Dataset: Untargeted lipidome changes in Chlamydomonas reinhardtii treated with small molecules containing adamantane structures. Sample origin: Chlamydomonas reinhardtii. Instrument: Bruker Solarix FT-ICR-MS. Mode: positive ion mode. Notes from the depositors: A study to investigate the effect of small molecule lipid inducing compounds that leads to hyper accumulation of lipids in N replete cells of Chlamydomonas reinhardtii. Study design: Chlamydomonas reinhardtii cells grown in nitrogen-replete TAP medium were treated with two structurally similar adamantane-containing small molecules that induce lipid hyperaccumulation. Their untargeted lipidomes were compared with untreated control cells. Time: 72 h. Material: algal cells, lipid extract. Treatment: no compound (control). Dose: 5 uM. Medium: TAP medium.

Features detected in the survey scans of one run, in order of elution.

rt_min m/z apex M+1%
3.41 647.667 2.4e6 -
3.41 647.697 1.7e6 -
3.46 1924.348 3.1e6 -
3.48 1941.015 4.7e6 -
3.48 1945.223 2.9e6 -
3.50 1936.820 5.6e6 -
3.58 647.543 2.9e6 -
3.58 648.012 2.2e6 -
3.61 1936.790 5.7e6 -
3.66 1932.619 5.2e6 -
3.68 1932.592 5.4e6 -
3.69 647.675 2.7e6 -
3.70 1936.763 5.8e6 -
3.70 1928.429 4.5e6 -
3.70 1924.296 3.0e6 -
3.84 647.569 2.1e6 -
3.88 648.110 2.3e6 -
3.90 1940.982 4.7e6 -
3.92 1928.459 4.2e6 -
3.94 647.557 2.3e6 -
3.98 647.646 2.6e6 -
3.98 647.177 1.9e6 -
4.00 1940.945 4.8e6 -
4.01 1936.751 6.0e6 -
4.06 1932.575 5.4e6 -
4.07 1928.417 4.4e6 -
4.12 1924.279 3.0e6 -
4.33 1945.161 3.0e6 -
4.46 647.500 3.0e6 -
4.46 647.033 2.4e6 -
4.46 647.968 2.4e6 -
4.55 1932.515 5.3e6 -
4.55 1924.217 3.0e6 -
4.56 647.705 2.0e6 -
4.57 1924.242 2.9e6 -
4.58 1945.082 2.9e6 -
4.60 1936.717 5.6e6 -
4.61 1945.124 3.0e6 -
4.66 1932.519 5.1e6 -
4.67 647.393 2.0e6 -
4.67 648.327 1.9e6 -
4.68 1936.695 5.6e6 -
4.69 1924.219 3.0e6 -
4.71 1945.101 3.0e6 -
4.72 1928.360 4.2e6 -
4.77 647.943 2.7e6 -
4.77 648.414 2.4e6 -
4.77 647.474 2.1e6 -
4.80 647.896 2.4e6 -
4.80 648.365 1.9e6 -
4.82 1936.671 5.8e6 -
4.88 1932.523 5.2e6 -
4.88 1928.365 4.2e6 -
4.88 647.964 2.9e6 -
4.89 1940.865 4.7e6 -
4.94 1924.197 3.0e6 -
4.97 1945.083 3.1e6 -
5.02 647.927 1.8e6 -
5.06 1940.898 4.5e6 -
5.12 1928.362 4.1e6 -
5.12 647.855 2.7e6 -
5.12 647.828 1.8e6 -
5.16 1932.519 5.1e6 -
5.16 1924.199 3.0e6 -
5.21 647.943 2.7e6 -
5.21 647.476 2.2e6 -
5.21 648.412 2.1e6 -
5.22 1936.673 5.7e6 -
5.25 1945.078 2.9e6 -
5.31 1940.867 4.6e6 -
5.43 647.558 2.0e6 -
5.49 648.460 1.7e6 -
5.54 1936.618 5.8e6 -
5.54 1940.813 4.6e6 -
5.54 647.949 2.4e6 -
5.54 648.413 2.0e6 -
5.58 1928.285 4.3e6 -
5.70 767.616 1.7e6 -
5.71 648.047 1.8e6 -
5.72 647.945 2.2e6 -
5.78 648.379 1.8e6 -
5.80 1936.656 5.7e6 -
5.89 647.912 2.0e6 -
5.89 647.424 1.9e6 -
6.09 1940.850 4.7e6 -
6.10 1924.184 3.1e6 -
6.10 647.433 2.2e6 -
6.14 647.819 1.7e6 -
6.31 1936.631 5.7e6 -
6.36 1932.458 5.2e6 -
6.42 1945.036 3.0e6 -
6.54 1945.062 3.0e6 -
6.55 647.251 1.9e6 -
6.56 1928.338 4.4e6 -
6.57 1928.327 4.1e6 -
6.61 647.704 2.3e6 -
6.69 647.336 2.7e6 -
6.73 1932.481 5.3e6 -
6.84 647.544 2.4e6 -
6.85 1936.660 5.8e6 -
6.88 647.047 2.6e6 -
6.88 646.579 2.0e6 -
6.90 647.098 2.4e6 -
6.91 646.617 2.0e6 -
6.96 647.159 1.8e6 -
6.97 647.136 2.4e6 -
6.97 646.670 1.9e6 -
7.02 647.065 2.5e6 -
7.02 646.597 2.0e6 -
7.13 647.567 2.2e6 -
7.27 1928.327 4.4e6 -
7.35 647.600 2.0e6 -
7.44 1932.484 5.2e6 -
7.44 1940.853 4.6e6 -
7.46 647.588 2.0e6 -
7.47 647.616 1.9e6 -
7.47 646.681 1.7e6 -
7.57 1936.694 5.7e6 -
7.59 1932.505 5.0e6 -
7.64 1945.088 2.9e6 -
7.69 1924.231 3.0e6 -
7.72 1932.528 5.1e6 -
7.72 1940.894 4.6e6 -
7.72 1928.370 4.3e6 -
7.73 647.598 2.0e6 -
7.77 1940.880 4.8e6 -
7.77 1928.358 4.2e6 -
7.79 647.106 2.6e6 -
7.79 647.574 1.9e6 -
7.80 1924.222 2.9e6 -
7.89 1945.099 2.8e6 -
7.95 1936.688 5.8e6 -
7.97 1932.520 5.2e6 -
7.97 647.543 1.8e6 -
8.02 1932.545 5.2e6 -
8.10 1936.720 5.7e6 -
8.10 647.129 1.9e6 -
8.16 647.061 1.7e6 -
8.17 647.085 2.7e6 -
8.17 646.619 2.1e6 -
8.23 1940.912 4.6e6 -
8.33 1928.388 4.2e6 -
8.36 647.139 1.7e6 -
8.39 646.632 2.0e6 -
8.43 1940.904 4.6e6 -
8.46 647.623 2.2e6 -
8.50 1936.702 5.9e6 -
8.51 646.667 1.8e6 -
8.60 1936.722 5.6e6 -
8.79 647.133 1.9e6 -
8.84 1940.914 4.6e6 -
8.88 647.260 1.7e6 -
8.97 647.121 2.5e6 -
8.97 646.651 1.9e6 -
8.99 647.562 2.0e6 -
9.00 1932.542 5.2e6 -
9.02 647.156 2.1e6 -
9.08 1924.259 3.0e6 -
9.12 647.613 2.2e6 -
9.16 647.169 2.4e6 -
9.19 1932.611 5.1e6 -
9.19 1928.453 4.2e6 -
9.21 647.664 2.0e6 -
9.23 1936.764 5.7e6 -
9.26 1932.589 5.1e6 -
9.26 1945.165 2.9e6 -
9.30 647.241 1.9e6 -
9.35 1924.269 2.9e6 -
9.43 647.180 2.5e6 -
9.53 1936.772 5.8e6 -
9.53 647.216 2.7e6 -
9.55 1928.439 4.4e6 -
9.55 647.685 2.1e6 -
9.55 646.749 2.0e6 93
9.56 1940.964 4.6e6 -
9.58 1924.300 3.2e6 -
9.61 1945.200 3.0e6 -
9.62 1928.464 4.4e6 -
9.64 1940.989 4.5e6 -
9.70 1940.972 4.6e6 -
9.71 647.122 2.7e6 -
9.71 647.586 2.3e6 -
9.77 1932.606 5.2e6 -
9.77 647.085 2.9e6 -
9.77 646.618 2.3e6 -
9.86 647.017 2.8e6 -
9.87 646.547 2.1e6 -
9.90 647.543 1.8e6 -
9.91 647.060 2.7e6 -
9.91 646.594 2.0e6 -
9.95 1941.006 4.6e6 -
9.95 1945.217 3.0e6 -
9.96 1936.780 5.8e6 -
9.99 1924.308 3.1e6 -
10.00 1936.808 5.7e6 -
10.11 647.781 1.8e6 -
10.12 647.760 2.1e6 -
10.18 1932.633 5.3e6 -
10.19 1945.254 2.8e6 -
10.21 647.336 2.5e6 -
10.21 646.869 2.1e6 -
10.21 647.803 2.1e6 -
10.22 1932.669 5.2e6 -
10.27 1936.844 5.8e6 -
10.28 647.408 2.2e6 -
10.28 646.940 1.7e6 -
10.30 1940.995 4.7e6 -
10.30 1928.470 4.4e6 -
10.30 1924.331 2.9e6 -
10.36 647.347 2.7e6 -
10.36 646.879 2.3e6 -
10.37 647.313 1.7e6 -
10.42 1941.032 4.6e6 -
10.44 647.244 2.3e6 -
10.44 647.713 1.8e6 -
10.44 646.777 1.8e6 -
10.45 1945.226 2.9e6 -
10.49 1932.638 5.2e6 -
10.51 1936.814 5.6e6 -
10.52 1924.344 2.9e6 -
10.55 766.450 1.7e6 -
10.61 647.231 2.3e6 -
10.64 1941.007 4.7e6 -
10.74 1932.623 5.1e6 -
10.75 1936.784 5.7e6 -
10.81 647.235 2.5e6 -
10.82 647.139 2.8e6 -
10.85 647.112 2.0e6 106
10.86 1936.758 5.6e6 -
10.89 646.757 1.6e6 -
10.94 647.201 2.9e6 -
10.94 646.739 2.1e6 -
10.97 647.298 2.8e6 -
11.04 1932.576 5.2e6 -
11.07 1945.154 3.0e6 -
11.10 647.677 2.1e6 -
11.16 1928.422 4.3e6 -
11.19 647.227 2.1e6 -
11.21 1936.749 5.7e6 -
11.25 1928.386 4.4e6 -
11.28 1936.718 5.9e6 -
11.31 1924.282 3.0e6 -
11.31 647.276 2.5e6 -
11.31 646.809 2.0e6 -
11.31 647.744 2.0e6 -
11.40 1932.594 5.1e6 -
11.41 1928.437 4.3e6 -
11.42 1945.172 2.8e6 -
11.45 1940.962 4.6e6 -
11.49 1924.276 3.0e6 -
11.50 647.284 2.1e6 -
11.53 1928.367 4.4e6 -
11.55 646.879 1.6e6 -
11.57 1936.697 5.9e6 -
11.59 1932.524 5.3e6 -
11.59 1940.890 4.7e6 -
11.70 647.392 2.9e6 -
11.74 1940.940 4.8e6 -
11.86 1928.411 4.3e6 -
11.87 646.642 2.0e6 -
11.89 647.074 2.5e6 -
11.89 646.606 1.9e6 125
12.02 647.043 2.7e6 -
12.03 1940.896 4.5e6 -
12.04 647.018 1.8e6 -
12.08 1936.704 5.6e6 -
12.08 1945.107 2.8e6 -
12.10 646.526 2.1e6 -
12.13 1932.548 5.1e6 -
12.19 1928.391 4.2e6 -
12.20 790.357 3.1e6 -
12.20 1924.254 2.9e6 -
12.20 647.424 1.8e6 -
12.23 1945.126 2.9e6 -
12.30 1924.255 2.8e6 -
12.34 1936.726 5.6e6 -
12.34 1928.393 4.1e6 -
12.37 647.572 2.3e6 -
12.37 646.638 2.2e6 -
12.38 647.030 2.1e6 -
12.44 1940.905 4.6e6 -
12.49 1945.109 3.0e6 -
12.52 646.519 2.2e6 -
12.54 1932.537 5.1e6 -
12.63 646.632 2.1e6 -
12.63 647.567 2.1e6 -
12.66 1940.874 4.6e6 -
12.68 1936.698 5.6e6 -
12.74 1924.233 3.0e6 -
12.74 647.484 1.7e6 -
12.83 647.078 1.9e6 -
12.84 647.013 2.8e6 -
12.84 646.549 2.2e6 -
12.88 647.050 1.8e6 -
12.91 1932.505 5.3e6 -
12.93 1936.680 5.7e6 -
12.96 647.066 2.3e6 -
12.96 647.527 2.0e6 -
12.98 646.979 2.5e6 -
13.12 647.011 2.1e6 -
13.17 646.524 2.3e6 -
13.19 1932.522 5.4e6 -
13.24 1940.891 4.7e6 -
13.30 647.161 1.9e6 -
13.31 647.611 1.9e6 -
13.36 647.112 1.8e6 -
13.37 1936.697 5.9e6 -
13.46 1945.084 2.9e6 -
13.52 1936.707 5.8e6 -
13.52 1940.905 4.4e6 -
13.56 646.860 2.8e6 -
13.86 1936.706 5.8e6 -
13.94 646.817 1.7e6 -
13.98 646.858 2.5e6 -
13.98 765.936 1.7e6 -
14.00 646.838 2.1e6 -
14.04 1936.669 5.8e6 -
14.04 1924.196 2.8e6 -
14.13 1924.217 3.1e6 -
14.22 646.892 2.5e6 -
14.29 646.983 2.0e6 -
14.34 647.374 2.3e6 -
14.34 646.437 2.1e6 -
14.37 646.548 1.9e6 -
14.44 1940.915 4.7e6 -
14.46 646.439 2.1e6 -
14.57 646.869 2.6e6 -
14.57 647.337 2.1e6 -
14.57 646.403 2.1e6 -
14.76 1932.547 5.2e6 -
14.78 646.911 2.2e6 -
14.79 646.966 2.9e6 -
14.87 647.052 2.7e6 -
14.87 646.584 2.0e6 -
14.97 647.087 2.0e6 -
15.04 1928.370 4.4e6 -
15.04 647.125 2.1e6 -
15.04 766.399 1.9e6 54
15.05 722.462 2.8e6 -
15.05 810.470 2.0e6 -
15.06 1936.688 5.7e6 -
15.07 1940.896 4.6e6 -
15.08 810.503 2.7e6 53
15.08 766.447 2.3e6 -
15.08 854.526 2.1e6 -
15.09 1924.207 2.9e6 -
15.11 1940.873 4.5e6 -
15.14 678.416 2.7e6 -
15.14 647.532 2.2e6 -
15.14 722.388 1.7e6 43
15.16 766.484 3.1e6 42
15.16 678.441 2.8e6 53
15.16 678.375 1.7e6 -
15.17 634.419 2.9e6 -
15.19 1932.558 5.2e6 -
15.19 634.395 2.5e6 45
15.20 647.043 1.7e6 -
15.29 1936.726 5.8e6 -
15.29 647.658 2.3e6 -
15.29 766.511 2.0e6 -
15.43 647.517 2.3e6 -
15.45 1928.400 4.3e6 -
15.47 647.015 2.4e6 -
15.48 1924.262 2.9e6 -
15.55 647.586 1.7e6 -
15.57 1945.150 3.0e6 -
15.58 1940.954 4.5e6 -
15.60 766.450 1.7e6 -
15.64 647.236 2.6e6 -
15.72 1924.284 2.9e6 -
15.79 647.208 2.7e6 -
15.79 646.742 2.1e6 -
15.79 647.675 2.1e6 -
15.79 766.482 2.0e6 -
15.87 1936.777 5.9e6 -
15.87 647.237 2.6e6 -
15.88 1940.970 4.7e6 -
15.88 1945.191 2.8e6 -
15.90 1928.445 4.4e6 -
15.94 1932.604 5.2e6 -
15.94 647.206 2.1e6 -
15.94 647.673 1.7e6 -
15.99 1936.748 5.6e6 -
16.00 1940.942 4.6e6 -
16.00 1928.419 4.2e6 -
16.01 647.191 2.7e6 -
16.01 647.657 2.0e6 -
16.05 1924.278 2.9e6 -
16.12 647.142 2.0e6 -
16.15 647.604 2.2e6 -
16.15 766.349 1.9e6 -
16.16 647.567 1.7e6 -
16.17 1945.135 3.0e6 -
16.17 646.665 2.2e6 -
16.35 1940.972 4.8e6 -
16.35 1945.165 3.0e6 -
16.36 1924.322 2.9e6 -
16.37 1936.793 5.7e6 -
16.37 1932.617 5.2e6 -
16.40 1924.310 3.1e6 -
